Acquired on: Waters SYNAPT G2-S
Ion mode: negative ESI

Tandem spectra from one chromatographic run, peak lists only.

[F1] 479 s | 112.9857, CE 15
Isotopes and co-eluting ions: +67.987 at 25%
Tall [above 40% of base peak] at m/z 99.926.
Medium [10-40%] at m/z 97.930.
Short [below 10%] at m/z 52.648.

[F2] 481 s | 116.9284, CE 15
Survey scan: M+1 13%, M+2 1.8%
Tall [above 40% of base peak] at m/z 99.926.
Medium [10-40%] at m/z 116.927,107.839,100.928,100.210,69.174,57.323,51.182.
Short [below 10%] at m/z 112.505,76.561.

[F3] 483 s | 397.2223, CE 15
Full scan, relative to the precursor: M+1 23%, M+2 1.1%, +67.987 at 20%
Tall [above 40% of base peak] at m/z 355.103,335.141,223.168,200.877,198.898,171.870,132.991,100.924,73.875.

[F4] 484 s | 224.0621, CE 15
Tall [above 40% of base peak] at m/z 219.026.

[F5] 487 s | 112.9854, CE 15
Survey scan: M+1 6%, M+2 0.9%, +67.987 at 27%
Tall [above 40% of base peak] at m/z 107.004,99.926.
Medium [10-40%] at m/z 100.137,80.972.

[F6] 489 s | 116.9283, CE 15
Tall [above 40% of base peak] at m/z 116.929,99.924.
Medium [10-40%] at m/z 100.928,91.059,89.877,77.955,68.889,60.892.

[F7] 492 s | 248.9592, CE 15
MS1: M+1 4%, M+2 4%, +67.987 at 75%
Tall [above 40% of base peak] at m/z 232.828,205.082,142.663,116.929.

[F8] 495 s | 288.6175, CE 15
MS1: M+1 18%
Tall [above 40% of base peak] at m/z 96.961.
Medium [10-40%] at m/z 273.188,259.076,225.870,208.189,201.999,189.119,182.884,177.124,157.898,156.059,128.011,124.009,100.934.

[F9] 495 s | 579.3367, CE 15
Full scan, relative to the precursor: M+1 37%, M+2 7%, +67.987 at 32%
Tall [above 40% of base peak] at m/z 533.266,524.737,514.383,500.294,499.286,481.266,369.048,347.062,294.999,253.214,222.871,220.979,179.061,162.046,125.023.

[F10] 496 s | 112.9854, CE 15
Tall [above 40% of base peak] at m/z 100.007.

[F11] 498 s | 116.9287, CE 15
Tall [above 40% of base peak] at m/z 116.927,99.926.
Medium [10-40%] at m/z 110.972,103.934,99.922,99.911,80.067,75.956,68.065,66.038.

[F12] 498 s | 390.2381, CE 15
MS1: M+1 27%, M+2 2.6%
Tall [above 40% of base peak] at m/z 390.237.
Medium [10-40%] at m/z 373.237,325.184,316.258,305.174,248.104,184.019,175.017,175.013.
Short [below 10%] at m/z 333.165,316.252,300.128,290.063,288.897,237.884,207.043,202.065,176.011.

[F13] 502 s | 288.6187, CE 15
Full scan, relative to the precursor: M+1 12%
Tall [above 40% of base peak] at m/z 197.855,166.054,131.907,99.926.

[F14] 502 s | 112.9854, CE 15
Tall [above 40% of base peak] at m/z 99.926.
Medium [10-40%] at m/z 58.761.

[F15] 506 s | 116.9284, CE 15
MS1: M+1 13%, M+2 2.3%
Tall [above 40% of base peak] at m/z 99.925.
Medium [10-40%] at m/z 114.696,83.124,80.387,72.798,66.643,55.431.
Short [below 10%] at m/z 116.930,115.363,113.276,109.345,100.243,97.181,92.085,67.734,56.392,55.456.

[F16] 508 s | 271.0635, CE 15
Tall [above 40% of base peak] at m/z 253.224,202.992,134.039,116.929,113.096.

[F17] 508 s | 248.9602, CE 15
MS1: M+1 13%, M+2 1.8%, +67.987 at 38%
Tall [above 40% of base peak] at m/z 185.001,116.928,109.030,96.961.

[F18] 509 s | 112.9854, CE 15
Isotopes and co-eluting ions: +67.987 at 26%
Tall [above 40% of base peak] at m/z 90.117,86.901,69.877,57.890.

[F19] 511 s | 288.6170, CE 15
Tall [above 40% of base peak] at m/z 250.096,245.154,178.015,168.872,159.891,156.964,96.959,80.965.

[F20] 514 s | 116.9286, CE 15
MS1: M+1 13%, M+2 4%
Tall [above 40% of base peak] at m/z 99.924.
Medium [10-40%] at m/z 116.932,116.926,101.923.

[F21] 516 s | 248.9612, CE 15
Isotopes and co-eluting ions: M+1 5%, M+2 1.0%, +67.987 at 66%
Tall [above 40% of base peak] at m/z 159.893,96.959.
Medium [10-40%] at m/z 233.090,157.056,68.996.

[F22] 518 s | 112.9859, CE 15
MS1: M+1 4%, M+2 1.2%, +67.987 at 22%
Tall [above 40% of base peak] at m/z 99.926.
Medium [10-40%] at m/z 99.937,81.058,62.427.

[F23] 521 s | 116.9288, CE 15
Tall [above 40% of base peak] at m/z 116.930,99.925.
Medium [10-40%] at m/z 111.063,100.927,100.091,92.125,85.915,78.104,71.076.

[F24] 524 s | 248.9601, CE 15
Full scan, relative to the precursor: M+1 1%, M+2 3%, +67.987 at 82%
Tall [above 40% of base peak] at m/z 160.900,159.892.

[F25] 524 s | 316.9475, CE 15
Tall [above 40% of base peak] at m/z 284.049,256.027,136.892,116.929,114.933,73.973.

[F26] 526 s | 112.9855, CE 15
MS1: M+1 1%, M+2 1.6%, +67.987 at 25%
Tall [above 40% of base peak] at m/z 99.925,82.925.
Medium [10-40%] at m/z 107.049,106.971.

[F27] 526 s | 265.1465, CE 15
Tall [above 40% of base peak] at m/z 265.145,96.960,81.962,79.958.
Medium [10-40%] at m/z 238.024,223.090,185.052,146.046,141.130.

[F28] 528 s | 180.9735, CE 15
Tall [above 40% of base peak] at m/z 100.925,74.767.

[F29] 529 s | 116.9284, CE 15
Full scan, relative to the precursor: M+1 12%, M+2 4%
Tall [above 40% of base peak] at m/z 99.926,89.091.
Medium [10-40%] at m/z 116.927,105.900,105.003,103.080,103.007,91.053,67.035.

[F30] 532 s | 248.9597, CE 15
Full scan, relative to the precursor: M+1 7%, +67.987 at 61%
Tall [above 40% of base peak] at m/z 232.826,164.085,135.925,121.029.
Medium [10-40%] at m/z 112.985.

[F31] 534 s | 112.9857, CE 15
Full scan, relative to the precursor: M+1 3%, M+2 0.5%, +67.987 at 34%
Tall [above 40% of base peak] at m/z 102.059,99.928,97.945,92.020,87.917,68.952,68.077,58.972.

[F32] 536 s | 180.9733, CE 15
Tall [above 40% of base peak] at m/z 119.049,114.932.

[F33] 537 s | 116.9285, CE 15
Tall [above 40% of base peak] at m/z 116.929,99.928,99.924.
Medium [10-40%] at m/z 108.149,98.963,91.116,83.878,56.906.

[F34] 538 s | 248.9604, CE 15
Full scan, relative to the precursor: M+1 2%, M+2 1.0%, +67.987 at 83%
Tall [above 40% of base peak] at m/z 219.106,167.022,164.035,159.928,112.987.

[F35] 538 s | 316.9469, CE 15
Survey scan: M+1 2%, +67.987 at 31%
Tall [above 40% of base peak] at m/z 116.929,99.926.
Medium [10-40%] at m/z 228.028,201.055,186.939.

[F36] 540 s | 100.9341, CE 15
Tall [above 40% of base peak] at m/z 100.100.
Medium [10-40%] at m/z 100.934.

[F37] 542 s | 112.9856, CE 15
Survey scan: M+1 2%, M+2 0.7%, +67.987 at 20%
Tall [above 40% of base peak] at m/z 99.927.
Medium [10-40%] at m/z 100.094,90.873,87.921.

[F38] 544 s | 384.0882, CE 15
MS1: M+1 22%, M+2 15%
Tall [above 40% of base peak] at m/z 358.837,351.290,339.197,338.146,148.042,112.984,98.957.
Medium [10-40%] at m/z 296.190,254.153,219.177,216.168.

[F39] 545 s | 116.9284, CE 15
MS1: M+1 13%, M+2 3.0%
Tall [above 40% of base peak] at m/z 112.023,111.012,100.928,99.926.
Medium [10-40%] at m/z 105.043,97.933,86.963,54.922.

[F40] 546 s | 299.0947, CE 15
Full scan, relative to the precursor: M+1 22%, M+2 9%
Tall [above 40% of base peak] at m/z 281.242,228.074,211.916,197.026,185.019,116.928,100.925.
Medium [10-40%] at m/z 281.174,205.947,198.026,62.976.

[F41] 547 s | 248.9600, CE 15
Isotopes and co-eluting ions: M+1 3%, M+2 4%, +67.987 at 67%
Tall [above 40% of base peak] at m/z 189.131,184.005,148.901,125.959,114.933,112.987.
Medium [10-40%] at m/z 212.056,205.155.

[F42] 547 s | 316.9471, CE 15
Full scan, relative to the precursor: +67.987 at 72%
Tall [above 40% of base peak] at m/z 285.180,249.151,205.157,176.041,148.900,106.066,97.066.
Medium [10-40%] at m/z 277.220,256.791,162.916.

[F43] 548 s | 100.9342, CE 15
Tall [above 40% of base peak] at m/z 100.934,97.450.

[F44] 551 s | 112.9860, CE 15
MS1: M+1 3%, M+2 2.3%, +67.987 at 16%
Tall [above 40% of base peak] at m/z 99.926.
Medium [10-40%] at m/z 100.033,51.956,50.968.

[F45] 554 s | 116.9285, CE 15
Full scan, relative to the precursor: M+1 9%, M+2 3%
Tall [above 40% of base peak] at m/z 116.928,99.926.
Medium [10-40%] at m/z 106.872,101.102,87.111,84.119,71.889,51.021.
Short [below 10%] at m/z 101.925,93.069,85.974,65.893,56.069.

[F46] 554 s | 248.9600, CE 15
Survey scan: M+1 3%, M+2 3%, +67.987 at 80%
Tall [above 40% of base peak] at m/z 220.105,123.009,116.932,113.986,85.930,50.980.

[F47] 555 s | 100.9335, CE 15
Tall [above 40% of base peak] at m/z 100.934.
Medium [10-40%] at m/z 99.926.

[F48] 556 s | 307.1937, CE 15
Tall [above 40% of base peak] at m/z 223.036.
Medium [10-40%] at m/z 307.197,237.048,224.039,192.084.
Short [below 10%] at m/z 279.101,265.090,261.050,233.013,183.012,165.039,150.914,147.049,131.867,119.105,115.920,104.955,93.034.

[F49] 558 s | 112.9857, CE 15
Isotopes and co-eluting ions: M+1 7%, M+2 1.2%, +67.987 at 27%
Tall [above 40% of base peak] at m/z 99.927,51.724.

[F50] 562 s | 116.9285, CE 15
Tall [above 40% of base peak] at m/z 99.926.
Medium [10-40%] at m/z 116.928,108.957,101.925,100.927,93.062,84.113,83.931,65.012,55.930.

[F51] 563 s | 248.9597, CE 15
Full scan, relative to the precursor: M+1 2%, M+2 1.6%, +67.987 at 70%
Tall [above 40% of base peak] at m/z 196.088,167.102,111.206,109.412.
Medium [10-40%] at m/z 105.046.

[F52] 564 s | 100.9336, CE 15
Tall [above 40% of base peak] at m/z 69.054,62.662.

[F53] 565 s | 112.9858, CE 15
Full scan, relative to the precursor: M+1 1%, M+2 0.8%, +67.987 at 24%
Tall [above 40% of base peak] at m/z 99.925,97.936,91.111.
Medium [10-40%] at m/z 110.052,105.081,89.934,86.931,67.990,67.939.

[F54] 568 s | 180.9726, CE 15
Tall [above 40% of base peak] at m/z 161.887,143.899,116.928.

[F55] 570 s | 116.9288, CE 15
Tall [above 40% of base peak] at m/z 99.927.
Medium [10-40%] at m/z 116.928,101.925,100.925.
Short [below 10%] at m/z 100.121,94.113,79.088,70.980.

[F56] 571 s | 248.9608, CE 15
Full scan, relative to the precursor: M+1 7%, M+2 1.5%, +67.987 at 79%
Tall [above 40% of base peak] at m/z 234.113,204.982,197.574,185.701,159.407,154.097,84.639.

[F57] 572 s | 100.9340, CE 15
Tall [above 40% of base peak] at m/z 99.926.
Medium [10-40%] at m/z 100.935.

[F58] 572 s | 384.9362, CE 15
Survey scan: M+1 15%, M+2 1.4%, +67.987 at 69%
Tall [above 40% of base peak] at m/z 366.714,304.852,274.795,250.226,225.868,153.005,147.018,134.047,116.929,112.986,95.921,92.920.
Medium [10-40%] at m/z 357.193,340.282,300.810,239.234,145.940,138.894.

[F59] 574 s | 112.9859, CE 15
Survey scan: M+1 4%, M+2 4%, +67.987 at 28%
Tall [above 40% of base peak] at m/z 99.928,99.924.
Medium [10-40%] at m/z 110.965,102.874,69.975,59.077,56.932.

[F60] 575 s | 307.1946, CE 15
Tall [above 40% of base peak] at m/z 307.197,199.172,96.960.
Medium [10-40%] at m/z 265.092,239.834,238.835,200.174,199.853,199.163,191.069,180.889,116.929,115.922,102.956.
Short [below 10%] at m/z 205.157,136.937,134.063,93.036.

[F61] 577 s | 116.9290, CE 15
Tall [above 40% of base peak] at m/z 116.930,99.925.
Medium [10-40%] at m/z 115.041,101.942,100.926,93.914,71.934.
Short [below 10%] at m/z 100.929.

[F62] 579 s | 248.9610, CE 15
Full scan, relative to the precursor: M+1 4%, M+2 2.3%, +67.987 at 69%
Tall [above 40% of base peak] at m/z 203.025,167.036,149.059,71.468.

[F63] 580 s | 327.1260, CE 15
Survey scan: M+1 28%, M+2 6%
Tall [above 40% of base peak] at m/z 327.127,299.259,116.929.
Medium [10-40%] at m/z 300.256,271.225,265.124,264.110,244.060,236.288,226.871,193.047,183.172,167.031,160.061,119.052,118.925,100.932,99.926.

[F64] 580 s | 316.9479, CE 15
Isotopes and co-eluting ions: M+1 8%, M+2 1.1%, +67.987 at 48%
Tall [above 40% of base peak] at m/z 235.050,116.928,112.987.
Medium [10-40%] at m/z 256.789,249.068,238.893,226.225,138.954,138.915,138.908,118.927.

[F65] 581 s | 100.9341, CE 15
Tall [above 40% of base peak] at m/z 70.566,60.049.

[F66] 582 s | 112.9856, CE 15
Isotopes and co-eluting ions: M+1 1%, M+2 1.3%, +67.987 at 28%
Tall [above 40% of base peak] at m/z 99.926.
Medium [10-40%] at m/z 111.153,97.932,74.969,55.929,53.969,52.930.

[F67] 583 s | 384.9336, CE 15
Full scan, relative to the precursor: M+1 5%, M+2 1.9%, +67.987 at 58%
Tall [above 40% of base peak] at m/z 112.986.
Medium [10-40%] at m/z 278.809,278.215,207.861,200.847,177.869,117.059,99.928.

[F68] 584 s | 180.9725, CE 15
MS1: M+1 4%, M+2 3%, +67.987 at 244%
Tall [above 40% of base peak] at m/z 99.925,60.663.

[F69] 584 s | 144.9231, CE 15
Tall [above 40% of base peak] at m/z 100.934.

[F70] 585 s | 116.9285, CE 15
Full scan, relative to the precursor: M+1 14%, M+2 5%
Tall [above 40% of base peak] at m/z 99.926.
Medium [10-40%] at m/z 116.927.
Short [below 10%] at m/z 109.855,106.016,100.925,86.968,82.017,52.982.

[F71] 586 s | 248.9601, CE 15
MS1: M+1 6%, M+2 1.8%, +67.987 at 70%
Tall [above 40% of base peak] at m/z 240.128,197.087,195.066,194.040,94.045.
Medium [10-40%] at m/z 116.928.

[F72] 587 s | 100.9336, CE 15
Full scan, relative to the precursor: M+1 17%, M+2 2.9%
Tall [above 40% of base peak] at m/z 100.934,99.926.
Medium [10-40%] at m/z 100.938.

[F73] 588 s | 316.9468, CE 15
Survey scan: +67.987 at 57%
Tall [above 40% of base peak] at m/z 310.716,258.000,257.130,248.282,247.010,206.895,202.086,200.847,159.892,144.109,124.936,66.053.
Medium [10-40%] at m/z 287.148,250.928,112.981.

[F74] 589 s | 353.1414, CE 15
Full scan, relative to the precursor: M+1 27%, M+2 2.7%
Tall [above 40% of base peak] at m/z 337.212,309.174,254.082,227.030,207.954,169.065,101.932.
Medium [10-40%] at m/z 335.910,307.805,293.034,287.222,224.983,162.022,160.034,118.932,114.036.
